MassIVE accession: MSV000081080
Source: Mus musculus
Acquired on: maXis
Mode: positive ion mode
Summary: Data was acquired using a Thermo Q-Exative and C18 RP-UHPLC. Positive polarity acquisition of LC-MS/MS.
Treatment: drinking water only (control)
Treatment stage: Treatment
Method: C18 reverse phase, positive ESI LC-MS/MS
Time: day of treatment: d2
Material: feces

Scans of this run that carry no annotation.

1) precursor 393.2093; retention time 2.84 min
# DOMINANT
393.2085
# INTERMEDIATE
84.0429 84.0817 86.0971 91.0557 120.0801 129.1015 130.0878 136.0771 145.0978 166.0618 169.0626 182.0820 185.1626 199.1154 201.1228 231.1059 234.1107 255.0177 276.1342 311.1667 319.0891

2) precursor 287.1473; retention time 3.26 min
# DOMINANT
215.1254 287.1476
# INTERMEDIATE
98.9757 120.0797 128.0626 133.0977 146.0586 147.0804 148.0424 158.0591 175.0627 201.0396 209.1078 216.1268 226.1262 243.1466
# MINOR
110.0702 121.0647 132.0451 161.0744 171.1190 179.1072

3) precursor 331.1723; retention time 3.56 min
# DOMINANT
259.1511 331.1725
# INTERMEDIATE
107.0493 120.0802 141.0687 169.0408 207.0771 227.0564 260.1540
# MINOR
108.0487 133.0676 169.0579 179.0834 187.0827 221.1019 226.0930 249.0909 267.1037 269.1829 273.1679 294.0493 329.1927

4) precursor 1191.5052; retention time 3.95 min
# DOMINANT
462.2658 480.2769 498.2867
# INTERMEDIATE
337.2518 463.2679 481.2799 499.2899 516.2960 1013.5760 1031.5861
# MINOR
464.2663 482.2787 483.2805 500.2878 995.5696 1014.5800 1015.5817 1032.5923 1033.5878 1034.5938 1111.5471 1112.5437

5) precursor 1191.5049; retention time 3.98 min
# DOMINANT
462.2672 480.2774 498.2874
# INTERMEDIATE
337.2516 463.2690 464.2688 481.2801 499.2897 516.2979 1013.5798 1031.5850
# MINOR
126.0242 338.2578 478.2578 482.2796 517.3016 1014.5813 1016.5800 1032.5962 1033.5923 1111.5452 1112.5504

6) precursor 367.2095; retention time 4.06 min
# DOMINANT
367.2087
# INTERMEDIATE
116.0718 120.0798 126.0214 130.0591 131.0827 137.0690 138.0557 140.0540 146.0598 161.0954 166.0873 175.1062 221.0779 233.0802 252.1538 267.1118 277.0952 288.1163 351.0946 351.2049 365.1919

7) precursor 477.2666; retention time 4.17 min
# DOMINANT
405.2454 477.2659
# INTERMEDIATE
406.2498
# MINOR
85.0283 109.1019 121.1018 137.0614 144.1017 166.0845 178.0701 180.1031 187.1484 227.1442 261.2240 279.2308 280.2334 351.1821 352.1812 364.2461 369.0635 407.2484 419.2599

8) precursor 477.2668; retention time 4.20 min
# DOMINANT
405.2467 477.2695
# INTERMEDIATE
351.1826 406.2513 475.2770
# MINOR
109.1014 120.0809 123.0809 126.0206 138.0960 165.0891 167.0705 180.1028 257.1059 276.1437 287.2074 295.1216 319.1963 347.1965 369.1920 433.1542 443.2831

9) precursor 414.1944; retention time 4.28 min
# DOMINANT
151.0753
# INTERMEDIATE
123.0798 126.0223 152.0790 191.1075 290.1027 345.1881
# MINOR
107.0468 111.1165 123.1136 139.1104 149.0983 163.0740 177.0536 205.1209 216.1478 264.1251 273.1695 291.2120 348.2567 379.2957 411.2314

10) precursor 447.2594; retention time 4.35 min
# DOMINANT
375.2354 447.2567
# INTERMEDIATE
376.2390
# MINOR
88.0202 107.0862 124.0758 134.0273 136.0611 140.1073 147.1175 159.1150 171.1130 177.0554 223.1376 254.1933 279.2338 287.1598 317.1955 369.1950 377.2400 445.2540

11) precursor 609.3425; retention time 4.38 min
# DOMINANT
180.1020 303.1676 537.3240 609.3453
# INTERMEDIATE
120.0791 124.0747 136.0815 137.0574 164.1105 181.1079 209.0848 221.1094 301.1547 304.1695 317.1528 387.2115 480.3204 510.2210 538.3269 589.2596 606.2989 607.2813

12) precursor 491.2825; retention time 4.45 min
# DOMINANT
419.2606 491.2821
# INTERMEDIATE
420.2652
# MINOR
121.0994 147.1152 159.1154 173.0934 180.1008 187.1123 205.0863 209.1324 255.1710 339.1868 351.1842 352.1905 367.1294 368.1343 369.1932 421.2675 433.2814 473.2885 489.3164

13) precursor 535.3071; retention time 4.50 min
# DOMINANT
463.2873 535.3082
# INTERMEDIATE
142.9387 464.2892 533.3414
# MINOR
116.0718 126.0224 133.0993 137.0625 144.1048 144.9331 147.1135 180.1048 206.1231 249.1845 255.1138 264.1208 405.2470 410.2896 465.2510 465.2871 532.3248

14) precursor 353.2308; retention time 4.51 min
# DOMINANT
353.2277
# INTERMEDIATE
93.0704 95.0866 157.0993 199.1480 227.1403 240.0626 351.2116
# MINOR
121.0214 151.0752 161.1105 180.1014 181.0695 193.1206 203.1417 209.1316 233.1884 252.1906 279.1569 294.2370 317.2090 337.0694

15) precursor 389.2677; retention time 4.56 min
# DOMINANT
107.0847 119.0851 121.1016 123.1191 133.1022 143.0841 145.0999 147.1162 157.1017 158.1070 159.1175 175.1124 197.1323 198.1388 211.1475 213.1603 245.1538 253.1943 259.1696 335.2364 353.2478 371.2577

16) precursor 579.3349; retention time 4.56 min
# DOMINANT
507.3135 579.3346
# INTERMEDIATE
508.3159 577.3326
# MINOR
148.0018 149.0952 164.0840 200.1259 211.0747 217.1211 229.0532 229.1477 280.1688 281.1077 328.1317 443.1904 449.2687 473.2346 479.2646 498.3240 509.3160 559.3148

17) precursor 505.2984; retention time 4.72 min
# DOMINANT
433.2772 505.2982
# INTERMEDIATE
434.2799 503.3326
# MINOR
95.0863 145.0994 180.1038 189.1270 227.1806 355.2624 356.2450 373.2722 435.2786 469.3186 485.3203 502.3157

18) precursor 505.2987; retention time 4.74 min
# DOMINANT
433.2774 505.2985
# INTERMEDIATE
434.2805
# MINOR
105.0693 107.0853 109.0989 139.0761 147.1131 149.1339 159.1176 161.1348 173.1288 199.1505 213.1645 241.1892 313.1893 339.2688 355.2672 375.2307 435.2863 502.3145 503.3242

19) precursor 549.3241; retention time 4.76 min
# DOMINANT
477.3026 549.3243
# INTERMEDIATE
478.3050 547.3560
# MINOR
116.0681 120.0757 137.0585 144.1020 159.1147 166.0968 171.1053 177.0543 210.1458 249.1771 303.1772 361.2298 393.1965 399.3263 413.2968 479.3096 529.3471 546.3508

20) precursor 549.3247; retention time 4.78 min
# DOMINANT
477.3026 549.3240
# INTERMEDIATE
478.3062 547.3602
# MINOR
121.1069 139.1120 143.0933 147.1163 177.0536 189.0892 263.1740 355.2658 361.2342 459.2848 463.3066 479.3105 529.1851 529.3452 530.3075 533.3502 546.3141 546.3478

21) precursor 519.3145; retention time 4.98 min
# DOMINANT
447.2932 519.3146
# INTERMEDIATE
448.2958
# MINOR
197.1247 215.1184 328.2027 389.2501 449.2993 517.3470

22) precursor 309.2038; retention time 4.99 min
# DOMINANT
309.2043
# INTERMEDIATE
86.0978 91.0555 97.0410 114.0884 116.0267 131.0827 145.1027 146.0621 160.1205 166.1327 174.0843 176.0782 183.0815 190.0980 192.1207 206.1124 216.1214 226.1212 255.1702 259.0655 273.1284

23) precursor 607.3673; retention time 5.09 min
# DOMINANT
607.3661
# INTERMEDIATE
535.3433 536.3477
# MINOR
150.0900 157.0968 166.0895 168.1028 175.1414 192.0684 208.0589 271.1430 289.1512 290.1575 413.2604 453.2766 477.3004 489.2951 533.3130 537.3545 549.3550 567.2296 583.2249

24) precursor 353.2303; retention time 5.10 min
# DOMINANT
353.2257
# INTERMEDIATE
106.0639 111.0952 145.1013 159.0816 159.1142 161.1311 171.1132 179.0354 183.1138 184.1232 185.1287 192.1069 195.1165 202.9861 221.1389 222.1303 271.1420 317.1815 320.2560 335.1900 336.1883

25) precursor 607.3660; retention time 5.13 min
# DOMINANT
487.2726 607.3635
# INTERMEDIATE
469.2614 485.2584 488.2749 535.3438 536.3446 567.2277 585.2377
# MINOR
147.0447 148.0026 168.1004 185.1377 228.0475 289.1552 451.2553 509.1693 537.3465 550.3599 568.2327 587.2361 589.3116

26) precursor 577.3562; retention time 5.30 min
# DOMINANT
505.3344 577.3556
# INTERMEDIATE
289.1903 506.3381
# MINOR
116.0709 120.0800 142.9376 169.1333 176.1073 188.1425 245.1640 263.1396 273.1609 290.1922 317.1857 507.3399

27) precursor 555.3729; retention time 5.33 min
# DOMINANT
131.0702 455.3124
# INTERMEDIATE
103.0748 166.0887 277.0895 456.3156 457.3203
# MINOR
99.0764 133.1006 165.0925 177.0927 180.0972 183.1111 209.1355 215.1201 297.1823 335.1855 437.2903 454.3036 455.3722 463.2807 553.3314

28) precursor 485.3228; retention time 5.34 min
# DOMINANT
485.3221
# INTERMEDIATE
107.0855 483.3086
# MINOR
119.0837 145.0983 146.0585 147.1214 149.1342 161.1314 163.1122 165.0871 173.1312 187.1481 199.1075 209.1164 215.1370 217.1224 277.2132 319.1929 335.1879 336.1913 431.1661

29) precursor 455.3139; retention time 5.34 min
# DOMINANT
149.0944 455.3122
# INTERMEDIATE
95.0860 105.0708 109.1010 131.0855 133.1029 135.0830 135.1192 147.1184 161.1341 175.1117 187.1450 189.1305 191.1025 203.1419 217.1572 331.1622 335.1880 353.2028 357.2657 437.3036

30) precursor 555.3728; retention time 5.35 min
# DOMINANT
131.0706 277.0912 455.3141
# INTERMEDIATE
103.0757 120.0821 189.1133 299.1304 395.2127 454.2899 456.3156 511.3387 555.3688
# MINOR
121.0994 132.0743 147.1194 183.1191 189.1653 194.1180 211.1462 213.1600 419.2724 457.3218
